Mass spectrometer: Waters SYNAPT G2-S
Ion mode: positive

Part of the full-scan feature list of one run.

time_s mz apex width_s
1020 308.704 2.8e2 3
1020 425.230 2.3e2 3
1021 446.267 2.1e2 6
1021 59.060 3.0e2 2
1022 448.239 2.1e2 2
1022 364.728 3.5e2 2
1022 376.239 2.3e2 2
1022 545.327 2.6e2 5
1022 403.224 2.1e2 1
1022 308.227 2.9e2 2
1023 154.974 2.3e2 2
1023 329.248 2.2e2 3
1023 285.330 2.1e2 1
1023 129.100 2.8e2 2
1023 386.740 2.7e2 5
1024 365.730 2.8e2 2
1025 331.208 4.3e2 5
1025 365.219 3.1e2 1
1025 398.744 2.2e2 2
1025 350.239 2.1e2 2
1025 545.328 3.7e2 2
1025 176.126 2.1e2 1
1026 546.312 2.3e2 2
1026 171.111 2.2e2 3
1026 491.269 3.7e2 1
1026 205.659 2.1e2 3
1027 170.126 3.9e2 1
1027 447.254 2.1e2 3
1027 365.720 2.3e2 1
1027 365.216 2.5e2 2
1028 491.264 2.1e2 2
1028 158.009 2.0e2 3
1028 448.251 2.3e2 1
1028 514.288 2.4e2 2
1028 386.741 3.8e2 1
1028 403.230 2.8e2 2
1028 376.237 2.2e2 3
1029 402.725 3.4e2 3
1029 59.060 2.2e2 4
1029 496.749 2.6e2 1
1029 364.731 2.9e2 3
1029 365.226 2.5e2 1
1029 171.111 2.3e2 2
1030 129.100 3.6e2 1
1030 425.228 2.1e2 4
1030 170.126 3.3e2 4
1031 545.326 3.9e2 2
1031 398.746 2.1e2 5
1031 140.000 3.1e2 1
1032 139.122 3.0e2 3
1032 386.741 3.1e2 3
1033 770.180 2.7e2 7
1033 325.208 2.1e2 2
1034 329.247 2.2e2 3
1034 291.131 3.5e2 8
1034 439.156 3.7e2 1
1034 365.217 2.6e2 4
1035 59.060 2.1e2 2
1036 386.742 2.9e2 3
1036 447.249 2.9e2 2
1037 171.109 2.1e2 3
1037 403.228 3.1e2 1
1037 448.248 2.2e2 1
1037 513.299 2.2e2 3
1037 560.328 2.1e2 2
1037 331.210 2.8e2 1
1037 364.728 2.1e2 2
1038 447.238 2.5e2 2
1038 341.086 3.1e2 3
1038 171.146 2.9e2 4
1038 285.330 2.2e2 1
1039 446.254 2.2e2 1
1039 514.288 2.1e2 1
1039 291.134 3.7e2 1
1039 364.730 3.2e2 2
1039 158.010 2.5e2 2
1040 331.211 2.2e2 2
1040 315.259 2.9e2 2
1041 403.226 2.2e2 1
1041 285.329 3.0e2 5
1041 139.999 2.6e2 1
1041 125.106 3.0e2 1
1041 212.197 4.2e2 2
1041 513.303 3.7e2 1
1042 329.244 3.3e2 1
1042 402.725 2.5e2 5
1042 170.129 2.1e2 1
1043 315.258 2.5e2 1
1043 158.995 2.7e2 1
1044 329.244 2.6e2 5
1044 325.210 2.2e2 2
1044 398.247 2.1e2 3
1044 376.233 2.4e2 1
1045 448.252 2.5e2 3
1045 446.258 2.6e2 3
1045 325.205 4.2e2 2
1047 447.248 3.8e2 3
1047 492.272 2.2e2 4
1047 364.730 2.1e2 1
1048 386.741 3.3e2 1
1048 343.220 2.9e2 2
1048 308.704 2.1e2 4
1048 154.975 2.2e2 2
1048 59.060 3.0e2 2
1048 365.722 2.2e2 4
1048 402.727 2.5e2 3
1049 513.306 2.9e2 1
1049 545.331 2.3e2 1
1049 139.121 2.9e2 2
1050 139.999 3.4e2 1
1050 228.099 2.7e2 2
1050 491.275 2.7e2 2
1050 425.233 2.5e2 1
1050 325.214 2.4e2 3
1050 513.299 2.4e2 5
1050 291.133 4.1e2 3
1050 377.170 3.5e2 1
1051 365.223 2.7e2 3
1051 399.151 2.5e2 2
1051 559.340 2.2e2 3
1051 325.208 2.6e2 1
1051 295.221 2.2e2 2
1051 343.214 2.6e2 3
1051 350.239 2.1e2 1
1052 435.225 3.3e2 2
1052 435.230 2.2e2 1
1052 365.216 2.1e2 3
1052 399.154 3.3e2 2
1053 343.224 3.9e2 1
1053 59.060 2.7e2 3
1053 227.207 2.3e2 3
1053 398.739 2.9e2 1
1053 252.191 2.9e2 5
1053 259.113 2.3e2 2
1053 329.244 3.1e2 7
1053 252.194 2.8e2 2
1054 308.227 3.4e2 2
1054 772.200 2.8e2 3
1055 403.226 2.4e2 1
1055 342.712 3.8e2 1
1055 545.325 2.7e2 3
1055 376.239 3.8e2 1
1055 398.250 3.0e2 1
1055 513.304 2.8e2 1
1056 325.213 4.4e2 1
1056 331.209 4.1e2 2
1056 679.315 2.2e2 2
1056 262.191 2.1e2 1
1056 387.247 2.7e2 2
1056 343.218 3.7e2 4
1056 129.100 2.3e2 2
1057 59.060 2.5e2 5
1057 325.207 2.4e2 2
1057 446.261 2.5e2 4
1057 448.245 2.1e2 2
1058 792.166 2.9e2 4
1058 513.304 2.2e2 6
1058 402.725 2.4e2 3
1058 559.344 2.1e2 6
1060 205.159 2.2e2 4
1060 514.285 2.0e2 3
1061 154.975 2.1e2 4
1061 291.131 4.0e2 1
1061 343.220 2.9e2 7
1061 545.326 2.3e2 2
1062 866.188 2.3e2 2
1062 387.241 2.9e2 1
1062 143.034 2.8e2 1
1062 308.702 2.3e2 2
1062 126.020 3.0e2 3
1063 171.147 2.6e2 3
1063 125.024 2.1e2 4
1064 329.246 2.9e2 2
1064 145.015 2.2e2 2
1064 158.009 2.8e2 1
1064 365.221 2.6e2 3
1065 225.005 2.9e2 1
1066 386.739 3.4e2 1
1066 513.299 2.9e2 5
1066 446.262 2.3e2 1
1066 329.242 2.6e2 2
1066 448.246 2.2e2 2
1067 158.994 4.0e2 1
1067 139.999 2.4e2 2
1067 101.007 3.5e2 4
1067 331.208 2.4e2 2
1067 143.034 2.2e2 2
1067 806.182 2.7e2 1
1068 285.329 3.6e2 2
1068 545.328 2.3e2 2
1068 308.227 2.1e2 2
1068 144.018 2.2e2 3
1068 387.245 2.8e2 3
1069 325.208 2.3e2 2
1069 365.220 2.5e2 2
1069 291.132 3.7e2 1
1069 491.269 3.3e2 4
1069 125.024 3.2e2 4
1069 225.006 2.1e2 4
1070 170.127 4.2e2 2
1070 376.232 2.2e2 1
1070 82.997 4.2e2 1
1070 308.704 2.2e2 1
1070 342.715 3.2e2 2
1071 331.207 2.6e2 6
1074 386.741 4.1e2 3
1074 343.220 2.8e2 2
1074 126.019 2.4e2 4
1074 342.717 2.0e2 1
1074 198.158 2.2e2 3
1074 285.330 3.8e2 3
1074 157.972 2.6e2 4
1075 308.227 2.9e2 2
1075 342.714 2.4e2 5
1075 139.120 3.0e2 3
1076 491.277 2.4e2 2
1076 559.346 2.3e2 2
1076 545.326 2.7e2 2
1076 226.187 2.8e2 1
1076 329.237 2.2e2 1
1076 343.217 2.1e2 3
1077 387.241 2.6e2 4
1077 218.185 2.4e2 2
1077 316.242 3.5e2 3
1078 308.703 2.3e2 1
1078 325.207 2.5e2 4
1078 291.133 3.7e2 1
1079 447.263 2.1e2 1
1079 101.007 3.8e2 2
1079 59.060 3.1e2 2
1079 446.261 2.3e2 1
1080 157.972 2.8e2 3
1080 559.339 3.3e2 1
1080 158.995 3.2e2 3
1080 218.183 3.5e2 8
1080 343.220 4.3e2 3
1080 139.999 3.1e2 1
1080 158.010 2.2e2 3
1081 142.034 3.6e2 2
1081 82.997 4.2e2 1
1081 327.226 2.1e2 2
1081 129.100 3.2e2 2
1081 266.218 3.0e2 3
1081 153.135 2.6e2 1
1082 98.960 2.2e2 4
1082 158.993 2.8e2 1
1082 308.228 3.8e2 1
1082 285.333 2.6e2 2
1082 331.208 2.4e2 2
1083 139.121 2.1e2 4
1083 342.716 2.2e2 1
1084 101.007 2.5e2 10
1084 295.219 2.4e2 1
1085 264.225 3.1e2 3
1085 398.246 2.1e2 5
1085 387.242 2.9e2 5
1087 154.975 3.5e2 2
1087 343.224 2.6e2 4
1088 491.266 4.1e2 5
1088 331.205 2.9e2 5
1088 446.260 3.2e2 4
1089 143.016 4.3e2 2
1089 398.249 2.4e2 4
1089 291.135 2.4e2 5
1089 117.136 2.1e2 1
1089 559.340 2.6e2 2
1090 343.225 3.2e2 2
1090 325.209 2.5e2 3
1090 218.182 2.2e2 3
1090 308.226 2.5e2 3
1090 289.244 2.2e2 4
1090 369.237 2.2e2 2
1091 308.702 3.6e2 1
1092 311.214 2.3e2 3
1092 139.121 2.5e2 3
1093 387.242 2.7e2 1
1093 325.211 2.0e2 3
1094 295.222 2.4e2 3
1095 343.225 2.7e2 2
1096 327.227 2.1e2 1
1097 171.146 2.2e2 2
1097 491.274 3.0e2 1
1097 447.247 2.6e2 1
1097 218.183 2.6e2 3
1098 325.210 2.8e2 1
1098 139.121 3.0e2 4
1098 331.206 3.8e2 1
1098 559.343 2.9e2 6
1098 279.089 2.5e2 2
1099 386.742 3.8e2 4
1101 171.146 2.1e2 3
1101 491.265 2.9e2 1
1101 308.228 2.8e2 1
1101 514.283 2.1e2 1
1101 325.212 2.1e2 1
1102 139.999 3.7e2 2
1102 142.033 2.8e2 7
1102 154.974 2.5e2 4
1103 387.240 2.2e2 2
1104 153.137 2.6e2 2
1105 398.249 2.3e2 4
1105 327.229 2.2e2 2
1105 325.208 3.2e2 3
1106 121.096 3.9e2 3
1108 491.275 2.1e2 2
1108 142.033 3.5e2 2
1108 157.974 2.4e2 2
1108 724.322 2.5e2 2
1108 154.975 3.2e2 2
1108 295.221 2.6e2 2
1108 308.705 2.5e2 3
1109 360.356 2.2e2 2
1109 387.744 2.2e2 1
1109 325.211 3.7e2 2
1110 158.010 2.9e2 2
1110 327.230 2.7e2 2
1110 175.120 2.3e2 3
1111 331.209 2.9e2 5
1111 143.076 3.6e2 1
1111 371.233 2.2e2 4
1112 447.251 2.3e2 3
1112 143.017 3.3e2 6
1114 447.239 3.1e2 3
1114 491.276 2.3e2 1
1114 143.078 2.4e2 2
1115 285.333 3.7e2 1
1115 325.213 2.8e2 1
1115 331.712 2.2e2 3
1115 154.976 3.7e2 1
1116 291.132 3.8e2 8
1116 343.224 3.0e2 7
1116 331.709 2.3e2 3
1116 420.753 2.4e2 2
1116 398.252 2.2e2 1
1117 117.137 2.2e2 6
1117 295.221 2.3e2 3
1118 387.241 2.4e2 2
1118 185.162 4.0e2 2
1118 331.209 2.2e2 4
1118 142.033 2.6e2 2
1118 158.010 2.5e2 3
1118 140.000 4.1e2 1
1118 125.105 2.4e2 3
1119 415.257 4.2e2 2
1119 59.060 3.0e2 2
1119 171.146 3.0e2 3
1119 828.226 2.1e2 7
1119 448.248 2.2e2 2
1119 82.997 2.1e2 2
1120 309.247 2.8e2 4
1120 309.249 4.0e2 4
1120 386.745 2.4e2 3
1121 154.975 2.5e2 2
1121 104.069 3.5e2 2
1122 325.207 2.6e2 1
1122 295.220 2.6e2 4
1122 387.239 2.4e2 2
1122 415.259 3.8e2 2
1123 198.158 2.2e2 2
1123 124.023 3.8e2 3
1123 393.315 2.9e2 3
1123 139.121 2.6e2 1
1124 386.740 4.1e2 2
1124 242.218 2.4e2 5
1124 157.971 2.4e2 2
1124 492.272 3.2e2 1
1124 273.249 4.0e2 4
1125 158.010 3.1e2 1
1125 446.261 2.8e2 4
1125 295.217 2.6e2 4
1125 868.126 2.1e2 2
1125 143.017 3.4e2 2
1125 129.101 2.9e2 3
1125 448.254 2.3e2 1
1125 279.089 2.4e2 4
1128 329.309 2.3e2 4
1128 343.222 2.8e2 3
1128 989.036 2.4e2 1
1129 343.228 2.1e2 1
1129 280.233 3.3e2 2
1129 158.010 2.1e2 1
1129 143.078 2.1e2 1
1130 171.146 2.5e2 1
1130 787.216 2.4e2 5
1130 113.949 2.2e2 5
1130 291.135 2.9e2 1
1130 386.735 3.0e2 2
1131 343.224 3.1e2 2
1131 398.248 2.1e2 2
1131 866.179 2.4e2 3
1132 448.248 2.2e2 4
1132 446.260 2.7e2 3
1133 491.270 4.1e2 1
1133 329.310 2.2e2 1
1133 377.174 2.5e2 4
1133 868.121 2.2e2 2
1133 463.210 4.3e2 5
1133 59.060 3.0e2 10
1133 325.209 2.9e2 6
1134 485.190 3.8e2 3
